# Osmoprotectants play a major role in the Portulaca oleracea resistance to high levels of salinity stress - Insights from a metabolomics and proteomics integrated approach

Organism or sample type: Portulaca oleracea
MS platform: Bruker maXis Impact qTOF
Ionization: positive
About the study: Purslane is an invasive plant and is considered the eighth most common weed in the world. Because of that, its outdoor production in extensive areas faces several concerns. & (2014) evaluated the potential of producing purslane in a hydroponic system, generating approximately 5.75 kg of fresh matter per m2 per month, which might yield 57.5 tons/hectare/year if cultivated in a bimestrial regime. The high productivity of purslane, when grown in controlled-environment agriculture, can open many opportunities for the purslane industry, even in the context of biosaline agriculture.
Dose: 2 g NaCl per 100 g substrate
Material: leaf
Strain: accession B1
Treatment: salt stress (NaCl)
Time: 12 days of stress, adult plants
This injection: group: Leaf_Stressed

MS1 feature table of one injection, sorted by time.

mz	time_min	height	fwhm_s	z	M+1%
1013.728	7.76	9.7e2	11	-	-
758.886	7.76	9.5e2	14	-	-
971.705	7.78	9.5e2	6	-	-
300.894	7.78	8.3e2	6	-	-
297.879	7.79	8.8e2	15	-	-
509.848	7.79	9.5e2	8	-	-
495.833	7.80	1.1e3	11	-	-
855.622	7.80	1.1e3	19	-	-
1521.977	7.80	9.2e2	4	-	-
550.631	7.80	8.5e2	2	-	-
878.817	7.81	8.5e2	21	-	-
377.327	7.82	8.5e2	14	-	-
306.893	7.82	8.2e2	2	-	-
722.516	7.84	1.0e3	11	-	-
461.363	7.84	1.1e3	11	-	-
817.263	7.85	8.2e2	7	-	-
653.490	7.86	1.1e3	13	-	-
681.495	7.86	9.8e2	28	-	-
315.157	7.86	9.4e2	7	-	-
1075.722	7.86	8.4e2	12	-	-
470.332	7.86	8.1e2	9	-	-
926.164	7.87	9.7e2	8	-	-
719.857	7.87	9.2e2	27	-	-
549.406	7.87	8.1e2	22	-	-
356.909	7.88	1.5e3	17	-	-
615.535	7.88	1.3e3	12	-	-
984.207	7.88	1.2e3	6	-	-
894.652	7.88	8.4e2	11	-	-
359.318	7.89	9.4e2	2	-	-
778.234	7.89	8.4e2	20	-	-
482.406	7.90	1.0e3	40	-	-
661.815	7.90	8.6e2	11	-	-
838.599	7.91	1.3e3	27	-	-
430.913	7.91	1.0e3	21	-	-
855.622	7.91	8.3e2	5	-	-
700.553	7.92	8.1e2	9	-	-
550.629	7.92	8.1e2	33	-	-
751.538	7.93	9.0e2	3	-	-
354.284	7.93	8.9e2	46	-	-
1054.792	7.94	9.0e2	12	-	-
422.303	7.95	8.1e2	3	-	-
470.333	7.96	1.3e3	58	-	-
752.038	7.96	8.7e2	10	-	-
952.360	7.96	8.5e2	2	-	-
913.663	7.97	9.7e2	9	-	-
371.228	7.97	8.0e2	12	-	-
720.191	7.98	1.2e3	24	-	-
300.896	7.98	1.1e3	13	-	-
925.663	7.98	9.2e2	12	-	-
664.469	7.99	1.2e3	13	-	-
836.610	7.99	8.4e2	12	-	-
359.316	7.99	8.0e2	6	-	-
899.748	7.99	8.4e2	5	-	-
308.193	7.99	8.3e2	26	-	-
1059.749	8.00	1.1e3	12	-	-
897.142	8.00	8.8e2	4	-	-
512.416	8.01	8.5e2	7	-	-
495.833	8.02	9.9e2	7	-	-
781.061	8.02	8.2e2	4	-	-
850.628	8.03	1.0e3	10	-	-
758.221	8.03	9.2e2	20	-	-
855.623	8.03	8.3e2	21	-	-
438.380	8.03	1.1e3	47	-	-
809.580	8.05	8.9e2	32	-	-
719.856	8.05	8.7e2	3	-	-
360.323	8.05	8.2e2	3	-	-
722.516	8.06	9.2e2	3	2	71
406.330	8.06	8.4e2	4	-	-
372.320	8.07	1.3e3	42	-	-
832.241	8.07	1.1e3	8	-	-
430.890	8.07	9.6e2	3	-	-
803.575	8.08	8.6e2	6	-	-
894.316	8.08	9.9e2	11	-	-
377.329	8.10	9.0e2	4	-	-
778.566	8.10	9.0e2	6	-	-
345.136	8.11	1.2e3	18	-	-
882.696	8.12	1.4e3	17	-	-
874.969	8.12	1.1e3	5	-	-
816.928	8.12	1.1e3	27	-	-
299.258	8.12	1.0e3	5	-	-
739.539	8.12	9.6e2	16	-	-
926.164	8.12	9.2e2	12	-	-
836.276	8.13	9.7e2	4	-	-
878.818	8.13	8.4e2	8	-	-
549.408	8.13	8.2e2	3	-	-
297.878	8.13	9.4e2	10	-	-
797.246	8.13	8.8e2	6	-	-
700.509	8.14	1.1e3	4	-	-
896.643	8.14	9.3e2	27	-	-
473.829	8.15	1.1e3	11	-	-
817.260	8.15	1.0e3	4	-	-
797.914	8.15	8.3e2	7	-	-
397.272	8.15	8.0e2	18	-	-
797.580	8.16	1.3e3	21	-	-
681.491	8.16	8.8e2	5	-	-
424.894	8.16	8.4e2	5	-	-
430.913	8.17	1.4e3	16	-	-
662.150	8.17	8.4e2	19	-	-
788.586	8.18	8.2e2	7	-	-
790.598	8.18	1.3e3	14	-	-
